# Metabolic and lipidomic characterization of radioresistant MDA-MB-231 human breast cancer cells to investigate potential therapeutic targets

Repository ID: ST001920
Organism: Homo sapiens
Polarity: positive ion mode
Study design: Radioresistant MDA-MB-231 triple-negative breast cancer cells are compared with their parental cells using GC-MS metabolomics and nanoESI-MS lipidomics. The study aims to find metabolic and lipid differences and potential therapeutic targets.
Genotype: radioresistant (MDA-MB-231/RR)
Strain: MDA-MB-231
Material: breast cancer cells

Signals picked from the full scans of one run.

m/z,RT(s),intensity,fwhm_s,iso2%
790.3,25,2.4e4,10,-
812.5,25,2.2e4,5,-
742.3,25,1.9e4,2,-
823.9,25,1.8e4,4,-
821.7,25,1.6e4,5,-
640.0,25,1.6e4,3,-
581.1,25,1.4e4,2,-
754.6,25,1.4e4,1,-
676.9,25,1.2e4,3,-
911.0,25,1.2e4,3,-
638.0,25,1.2e4,1,-
1014.3,25,2.5e4,4,-
796.6,25,2.2e4,3,-
734.1,25,2.1e4,1,-
747.5,25,2.0e4,2,-
484.9,25,1.9e4,6,-
688.2,25,1.8e4,1,-
704.6,25,1.8e4,1,-
504.5,25,1.7e4,5,-
808.1,25,1.6e4,2,-
1032.7,25,1.5e4,3,-
846.4,25,1.2e4,1,-
1071.6,25,1.8e4,4,-
522.9,25,1.7e4,4,-
780.4,25,1.7e4,6,-
686.7,25,1.4e4,2,-
794.7,25,1.4e4,2,-
1017.3,25,1.3e4,1,-
1044.1,25,1.3e4,4,-
1025.8,25,1.3e4,1,-
944.9,25,1.3e4,3,-
1037.3,25,2.4e4,1,-
766.3,25,2.0e4,12,-
844.3,25,1.8e4,2,-
807.0,25,1.8e4,2,-
1040.3,25,1.6e4,2,-
1020.7,25,1.4e4,2,-
1019.7,25,1.3e4,1,-
835.2,25,2.6e4,4,-
622.7,25,1.9e4,8,-
825.4,25,1.9e4,6,-
686.1,25,1.8e4,2,-
823.5,25,1.8e4,3,-
1055.6,25,1.8e4,2,-
779.1,25,1.7e4,2,-
1027.8,25,1.6e4,1,-
523.3,25,1.5e4,1,-
617.3,25,1.3e4,1,-
836.7,25,1.2e4,1,-
508.6,26,2.4e4,7,-
831.9,26,2.1e4,3,-
623.7,26,1.9e4,12,-
777.5,26,1.7e4,3,-
1020.1,26,1.5e4,2,-
562.4,26,1.5e4,2,-
655.9,26,1.4e4,1,-
606.2,26,1.3e4,1,-
987.6,26,1.3e4,2,-
593.6,26,2.4e4,3,-
701.7,26,1.8e4,1,-
1058.5,26,1.7e4,2,-
532.7,26,1.6e4,1,-
829.0,26,1.6e4,1,-
841.1,26,1.5e4,1,-
688.5,26,1.5e4,1,-
580.4,26,1.5e4,1,-
920.8,26,1.4e4,1,-
1156.2,26,1.4e4,1,-
768.8,26,1.3e4,3,-
627.1,26,2.5e4,15,-
657.1,26,2.0e4,2,-
772.7,26,1.9e4,12,-
744.4,26,1.9e4,5,-
811.3,26,1.8e4,8,-
745.9,26,1.7e4,2,-
1086.9,26,1.4e4,3,-
689.4,26,1.3e4,2,-
763.8,26,1.3e4,1,-
986.3,26,2.3e4,5,-
750.4,26,2.0e4,5,-
702.6,26,1.9e4,2,-
813.3,26,1.9e4,7,-
1033.9,26,1.8e4,3,-
692.5,26,1.8e4,2,-
922.3,26,1.6e4,4,-
740.5,26,1.3e4,1,-
584.4,26,1.3e4,1,-
575.5,26,1.3e4,2,-
780.3,26,1.3e4,1,-
848.3,26,1.3e4,1,-
959.3,26,1.3e4,1,-
647.5,26,1.3e4,1,-
753.4,26,1.2e4,2,-
706.8,26,2.0e4,1,-
591.7,26,1.8e4,9,-
763.2,26,1.7e4,5,-
764.3,26,1.7e4,6,-
781.5,26,1.7e4,5,-
806.6,26,1.6e4,3,-
702.9,26,1.4e4,1,-
565.6,26,1.2e4,1,-
1170.6,26,1.2e4,1,-
798.5,26,2.6e4,8,-
688.1,26,2.1e4,7,-
925.4,26,1.5e4,1,-
850.7,26,1.3e4,1,-
820.9,26,2.4e4,12,-
828.4,26,2.0e4,8,-
763.5,26,1.9e4,11,-
837.1,26,1.9e4,2,-
533.2,26,1.9e4,1,-
902.7,26,1.9e4,1,-
752.3,26,1.8e4,7,-
687.7,26,1.6e4,2,-
754.4,26,1.4e4,2,-
921.4,26,1.4e4,3,-
754.5,26,1.3e4,4,-
584.0,26,1.3e4,2,-
687.2,26,2.1e4,8,-
641.3,26,2.1e4,7,-
778.2,26,2.1e4,3,-
616.0,26,1.9e4,2,-
629.2,26,1.8e4,1,-
633.0,26,1.7e4,1,-
719.3,26,1.7e4,5,-
810.0,26,1.7e4,2,-
599.6,26,1.6e4,3,-
1057.3,26,1.5e4,2,-
1039.7,26,1.4e4,1,-
860.5,26,1.3e4,1,-
841.5,26,1.3e4,2,-
840.8,26,1.3e4,6,-
628.5,26,1.2e4,1,-
721.5,27,2.6e4,5,-
719.6,27,1.9e4,4,-
850.2,27,1.8e4,1,-
718.2,27,1.6e4,3,-
773.6,27,1.5e4,1,-
767.5,27,1.4e4,1,-
1027.9,27,1.3e4,1,-
944.2,27,1.3e4,1,-
843.2,27,1.3e4,2,-
600.2,27,1.3e4,1,-
932.6,27,1.3e4,1,-
1044.6,27,1.2e4,4,-
576.6,27,2.5e4,12,-
586.2,27,2.3e4,5,-
1072.7,27,1.6e4,2,-
639.3,27,1.5e4,2,-
1086.1,27,1.5e4,2,-
983.3,27,1.4e4,2,-
681.2,27,1.3e4,1,-
832.9,27,2.6e4,11,-
686.1,27,2.3e4,12,-
792.3,27,2.0e4,4,-
943.8,27,2.0e4,4,-
824.5,27,1.8e4,3,-
680.5,27,1.7e4,2,-
659.1,27,1.3e4,2,-
1057.6,27,1.3e4,3,-
596.4,27,1.3e4,2,-
1054.5,27,1.3e4,0,-
630.3,27,1.3e4,1,-
957.1,27,1.9e4,2,-
810.8,27,1.9e4,1,-
1168.4,27,1.7e4,5,-
655.0,27,1.7e4,3,-
1035.8,27,1.7e4,1,-
716.3,27,1.6e4,3,-
597.6,27,1.4e4,2,-
750.1,27,1.3e4,1,-
959.6,27,1.3e4,2,-
797.2,27,2.5e4,6,-
608.0,27,2.2e4,4,-
504.6,27,2.2e4,5,-
747.2,27,1.7e4,6,-
904.4,27,1.5e4,3,-
615.6,27,1.4e4,4,-
1036.2,27,2.6e4,23,-
564.2,27,2.3e4,7,-
562.7,27,1.9e4,2,-
642.1,27,1.9e4,13,-
640.2,27,1.8e4,3,-
770.5,27,1.7e4,5,-
841.1,27,1.5e4,3,-
730.4,27,1.5e4,6,-
756.7,27,1.5e4,1,-
876.4,27,1.4e4,1,-
670.1,27,1.4e4,2,-
766.6,27,1.3e4,2,-
1072.2,27,2.3e4,4,-
776.2,27,2.2e4,4,-
826.3,27,1.6e4,3,-
829.4,27,1.6e4,3,-
633.2,27,1.6e4,4,-
692.9,27,1.5e4,2,-
628.9,27,1.4e4,4,-
645.1,27,1.3e4,1,-
789.7,27,2.5e4,3,-
776.4,27,2.0e4,5,-
705.5,27,1.8e4,2,-
776.7,27,1.7e4,6,-
623.0,27,1.6e4,1,-
829.9,27,1.5e4,1,-
605.9,27,1.4e4,1,-
974.6,27,1.4e4,1,-
922.6,27,1.3e4,1,-
688.8,27,1.3e4,2,-
814.6,28,2.5e4,6,-
782.5,28,2.5e4,4,-
641.0,28,2.0e4,13,-
687.4,28,1.9e4,2,-
748.5,28,1.8e4,3,-
806.2,28,1.8e4,1,-
920.4,28,1.7e4,1,-
638.9,28,1.6e4,5,-
1037.1,28,1.5e4,1,-
1014.8,28,1.4e4,3,-
808.0,28,1.3e4,2,-
676.3,28,1.3e4,1,-
1026.7,28,1.3e4,4,-
484.7,28,2.2e4,9,-
896.4,28,2.2e4,6,-
643.0,28,2.0e4,9,-
504.6,28,1.9e4,3,-
749.3,28,1.9e4,3,-
813.4,28,1.7e4,4,-
709.7,28,1.5e4,1,-
929.4,28,1.3e4,1,-
910.2,28,1.3e4,1,-
718.2,28,2.1e4,1,-
799.3,28,2.1e4,3,-
828.6,28,1.7e4,3,-
812.5,28,1.7e4,2,-
836.5,28,1.6e4,2,-
598.5,28,1.5e4,3,-
848.8,28,1.5e4,1,-
971.1,28,1.4e4,1,-
945.8,28,1.4e4,1,-
656.6,28,1.4e4,2,-
907.0,28,1.3e4,2,-
701.6,28,1.3e4,1,-
944.1,28,1.3e4,1,-
596.0,28,2.4e4,3,-
706.5,28,2.3e4,11,-
684.0,28,2.2e4,5,-
985.4,28,2.1e4,6,-
655.8,28,1.8e4,1,-
628.3,28,1.5e4,2,-
919.4,28,1.5e4,2,-
1069.4,28,1.4e4,2,-
1168.1,28,1.3e4,2,-
692.4,28,1.3e4,1,-
734.9,28,2.1e4,2,-
769.5,28,1.8e4,1,-
1033.0,28,1.8e4,7,-
793.3,28,1.8e4,6,-
748.2,28,1.7e4,4,-
843.7,28,1.6e4,1,-
1059.0,28,1.6e4,2,-
587.0,28,1.6e4,4,-
657.4,28,1.5e4,1,-
614.2,28,1.5e4,1,-
847.0,28,1.4e4,2,-
838.5,28,1.3e4,3,-
632.7,28,1.2e4,2,-
850.4,28,1.2e4,2,-
827.8,28,1.6e4,2,-
631.4,28,1.5e4,2,-
1041.9,28,1.5e4,4,-
582.9,28,1.4e4,2,-
599.9,28,1.4e4,1,-
757.8,28,1.9e4,3,-
850.2,28,1.7e4,2,-
702.5,28,1.7e4,7,-
1170.6,28,1.5e4,1,-
731.0,28,1.5e4,2,-
1045.5,28,1.3e4,1,-
1040.3,28,1.3e4,3,-
587.3,28,1.3e4,3,-
673.0,28,1.3e4,1,-
832.2,28,2.4e4,8,-
794.4,28,1.8e4,4,-
830.6,28,1.7e4,2,-
675.1,28,1.4e4,2,-
616.0,28,1.3e4,2,-
1028.0,28,1.3e4,1,-
815.3,29,2.1e4,0,-
831.2,29,2.1e4,2,-
1056.7,29,1.7e4,6,-
684.8,29,1.5e4,3,-
690.0,29,1.5e4,2,-
642.7,29,1.4e4,1,-
826.8,29,1.3e4,6,-
647.5,29,1.3e4,2,-
843.1,29,1.2e4,1,-
627.3,29,2.3e4,6,-
704.2,29,2.0e4,3,-
1041.2,29,1.9e4,1,-
1042.9,29,1.7e4,3,-
718.8,29,1.7e4,2,-
795.3,29,1.7e4,2,-
645.1,29,1.6e4,1,-
774.1,29,1.6e4,0,-
960.0,29,1.5e4,2,-
522.2,29,1.5e4,1,-
830.2,29,1.3e4,2,-
1030.1,29,1.3e4,1,-
1045.0,29,1.3e4,3,-
657.0,29,1.3e4,3,-
746.9,29,1.9e4,1,-
823.8,29,1.7e4,1,-
1019.7,29,1.7e4,1,-
773.8,29,1.7e4,3,-
504.8,29,1.7e4,1,-
807.5,29,1.5e4,9,-
749.6,29,1.3e4,4,-
796.8,29,2.7e4,11,-
613.0,29,2.6e4,9,-
794.2,29,1.9e4,7,-
763.9,29,1.8e4,4,-
1034.3,29,1.7e4,1,-
944.2,29,1.6e4,1,-
638.2,29,1.6e4,5,-
598.2,29,1.4e4,2,-
599.2,29,1.3e4,1,-
671.7,29,1.3e4,2,-
1099.7,29,1.3e4,1,-
847.9,29,1.2e4,2,-
1014.5,29,2.3e4,2,-
614.9,29,2.3e4,9,-
1020.2,29,1.5e4,1,-
906.0,29,1.3e4,1,-
796.4,29,2.6e4,4,-
834.2,29,2.4e4,11,-
563.4,29,2.0e4,1,-
735.5,29,1.9e4,8,-
778.3,29,1.8e4,2,-
983.1,29,1.7e4,2,-
580.6,29,1.7e4,6,-
1033.8,29,1.6e4,6,-
623.5,29,1.4e4,2,-
648.4,29,1.4e4,1,-
848.5,29,1.3e4,3,-
1155.9,29,1.3e4,2,-
613.1,29,2.6e4,3,-
1042.5,29,1.8e4,3,-
791.9,29,1.7e4,8,-
781.4,29,1.7e4,1,-
824.0,29,1.7e4,1,-
1008.3,29,1.6e4,1,-
646.9,29,1.6e4,2,-
584.3,29,1.5e4,3,-
1026.3,29,1.4e4,2,-
677.3,29,1.4e4,1,-
756.7,29,1.4e4,1,-
668.3,29,1.3e4,3,-
1169.7,29,1.3e4,1,-
733.0,29,2.1e4,1,-
719.5,29,1.7e4,6,-
642.3,29,1.6e4,8,-
1070.9,29,1.6e4,3,-
1088.1,29,1.5e4,2,-
1084.2,29,1.4e4,2,-
806.8,29,1.4e4,1,-
782.5,29,2.6e4,5,-
784.3,29,2.5e4,3,-
718.5,29,2.2e4,6,-
821.3,29,2.1e4,3,-
1039.5,29,2.0e4,3,-
821.7,29,1.9e4,3,-
836.5,29,1.8e4,4,-
485.1,29,1.8e4,8,-
564.3,29,1.7e4,8,-
762.9,29,1.7e4,1,-
835.9,29,1.7e4,3,-
986.9,29,1.7e4,2,-
844.3,29,1.7e4,3,-
617.0,29,1.6e4,1,-
562.6,29,1.5e4,1,-
842.9,29,1.4e4,3,-
974.8,29,1.4e4,1,-
689.0,29,1.4e4,3,-
808.0,29,1.2e4,1,-
537.0,30,1.9e4,8,-
750.3,30,1.8e4,5,-
671.4,30,1.7e4,3,-
1054.1,30,1.7e4,4,-
773.0,30,1.7e4,2,-
580.0,30,1.5e4,2,-
575.7,30,1.4e4,1,-
1070.0,30,1.3e4,1,-
1069.6,30,1.3e4,1,-
582.5,30,1.3e4,1,-
1060.9,30,1.3e4,1,-
508.6,30,2.7e4,7,-
615.0,30,2.6e4,8,-
816.7,30,2.4e4,1,-
685.1,30,2.2e4,11,-
1037.4,30,1.9e4,10,-
